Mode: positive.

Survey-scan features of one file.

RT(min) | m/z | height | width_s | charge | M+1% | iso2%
13.03 | 711.477 | 2.0e1 | 6 | - | - | -
13.03 | 100.011 | 1.8e1 | 9 | - | - | -
13.03 | 468.394 | 1.5e1 | 4 | - | - | -
13.04 | 263.241 | 2.8e1 | 5 | - | - | -
13.04 | 117.959 | 1.0e1 | 3 | - | - | -
13.04 | 464.217 | 1.0e1 | 5 | - | - | -
13.05 | 491.178 | 3.2e1 | 3 | - | - | -
13.05 | 142.989 | 1.4e1 | 8 | - | - | -
13.05 | 128.951 | 9.4e0 | 3 | - | - | -
13.05 | 531.274 | 8.1e0 | 3 | - | - | -
13.06 | 158.966 | 4.2e1 | 14 | - | - | -
13.06 | 156.986 | 1.6e1 | 7 | - | - | -
13.06 | 100.509 | 5.1e1 | 67 | - | - | -
13.06 | 101.072 | 1.7e1 | 5 | - | - | -
13.06 | 394.351 | 1.2e1 | 6 | - | - | -
13.06 | 145.948 | 1.1e1 | 4 | - | - | -
13.07 | 113.965 | 2.9e1 | 6 | - | - | -
13.08 | 184.983 | 5.0e1 | 4 | - | - | -
13.08 | 140.993 | 3.3e1 | 6 | - | - | -
13.09 | 241.890 | 2.0e1 | 4 | - | - | -
13.09 | 493.172 | 1.5e1 | 3 | - | - | -
13.09 | 590.418 | 9.1e0 | 5 | - | - | -
13.09 | 149.021 | 7.3e0 | 4 | - | - | -
13.10 | 338.278 | 5.3e1 | 11 | - | - | -
13.10 | 546.400 | 1.4e1 | 4 | - | - | -
13.10 | 274.864 | 8.1e0 | 3 | - | - | -
13.10 | 101.011 | 8.1e0 | 6 | - | - | -
13.10 | 111.982 | 7.7e0 | 3 | - | - | -
13.11 | 491.171 | 4.2e1 | 13 | - | - | -
13.11 | 115.969 | 2.7e1 | 6 | - | - | -
13.11 | 549.419 | 1.3e1 | 8 | - | - | -
13.11 | 245.226 | 8.1e0 | 5 | - | - | -
13.12 | 526.432 | 2.8e1 | 9 | - | - | -
13.12 | 154.962 | 1.1e1 | 7 | - | - | -
13.12 | 282.908 | 8.1e0 | 6 | - | - | -
13.12 | 143.961 | 4.5e1 | 7 | - | - | -
13.12 | 112.517 | 3.1e1 | 13 | - | - | -
13.12 | 101.504 | 1.1e1 | 8 | - | - | -
13.12 | 195.993 | 8.1e0 | 4 | - | - | -
13.13 | 570.460 | 2.0e1 | 6 | - | - | -
13.13 | 101.072 | 1.7e1 | 3 | - | - | -
13.14 | 114.011 | 7.0e0 | 4 | - | - | -
13.15 | 184.986 | 5.6e1 | 11 | - | - | -
13.15 | 531.395 | 3.3e1 | 6 | - | - | -
13.15 | 113.016 | 2.8e1 | 43 | - | - | -
13.15 | 340.346 | 1.2e1 | 4 | - | - | -
13.16 | 158.962 | 3.3e1 | 5 | - | - | -
13.17 | 141.985 | 3.2e1 | 5 | - | - | -
13.17 | 436.262 | 1.2e1 | 3 | - | - | -
13.17 | 137.965 | 1.0e1 | 13 | - | - | -
13.17 | 156.992 | 7.1e0 | 3 | - | - | -
13.17 | 428.333 | 8.1e0 | 3 | - | - | -
13.20 | 435.251 | 5.7e1 | 15 | - | - | -
13.20 | 188.978 | 8.1e0 | 3 | - | - | -
13.21 | 243.882 | 2.6e1 | 5 | - | - | -
13.22 | 338.276 | 5.1e1 | 5 | - | - | -
13.22 | 918.497 | 1.1e1 | 3 | - | - | -
13.22 | 126.970 | 8.1e0 | 4 | - | - | -
13.23 | 491.277 | 3.2e1 | 3 | - | - | -
13.23 | 526.427 | 2.2e1 | 5 | 1 | 55 | -
13.23 | 142.982 | 1.1e1 | 6 | - | - | -
13.23 | 917.519 | 2.5e1 | 4 | - | - | -
13.23 | 335.263 | 1.1e1 | 5 | - | - | -
13.24 | 102.132 | 9.1e0 | 7 | - | - | -
13.25 | 271.098 | 2.1e1 | 9 | - | - | -
13.26 | 112.516 | 2.9e1 | 5 | - | - | -
13.26 | 138.978 | 1.2e1 | 7 | - | - | -
13.26 | 869.495 | 7.1e0 | 3 | - | - | -
13.27 | 143.960 | 4.1e1 | 7 | - | - | -
13.28 | 145.955 | 1.9e1 | 10 | - | - | -
13.28 | 300.978 | 1.2e1 | 4 | - | - | -
13.28 | 339.282 | 1.2e1 | 4 | - | - | -
13.28 | 680.131 | 7.1e0 | 4 | - | - | -
13.29 | 537.186 | 3.1e1 | 9 | - | - | -
13.29 | 917.508 | 2.7e1 | 4 | - | - | -
13.29 | 141.984 | 3.6e1 | 6 | - | - | -
13.29 | 115.964 | 2.6e1 | 12 | - | - | -
13.29 | 101.072 | 2.0e1 | 9 | - | - | -
13.29 | 101.010 | 1.4e1 | 5 | - | - | -
13.29 | 245.877 | 1.1e1 | 8 | - | - | -
13.30 | 466.261 | 4.8e1 | 8 | - | - | -
13.30 | 140.994 | 4.3e1 | 11 | - | - | -
13.30 | 113.965 | 2.6e1 | 10 | - | - | -
13.30 | 540.189 | 2.4e1 | 4 | - | - | -
13.30 | 101.967 | 9.1e0 | 4 | - | - | -
13.30 | 991.570 | 7.1e0 | 5 | - | - | -
13.31 | 130.970 | 9.1e0 | 4 | - | - | -
13.31 | 1021.439 | 8.1e0 | 6 | - | - | -
13.32 | 270.098 | 3.7e1 | 11 | - | - | -
13.33 | 578.194 | 2.5e1 | 7 | - | - | -
13.33 | 487.353 | 2.4e1 | 4 | - | - | -
13.33 | 269.968 | 7.7e0 | 5 | - | - | -
13.33 | 591.084 | 7.1e0 | 5 | - | - | -
13.34 | 491.284 | 3.1e1 | 5 | - | - | -
13.34 | 269.094 | 1.3e1 | 3 | - | - | -
13.34 | 128.962 | 7.5e0 | 3 | - | - | -
13.34 | 112.519 | 2.4e1 | 6 | - | - | -
13.34 | 243.884 | 2.3e1 | 4 | - | - | -
13.34 | 473.272 | 2.0e1 | 4 | - | - | -
13.35 | 154.971 | 1.7e1 | 4 | - | - | -
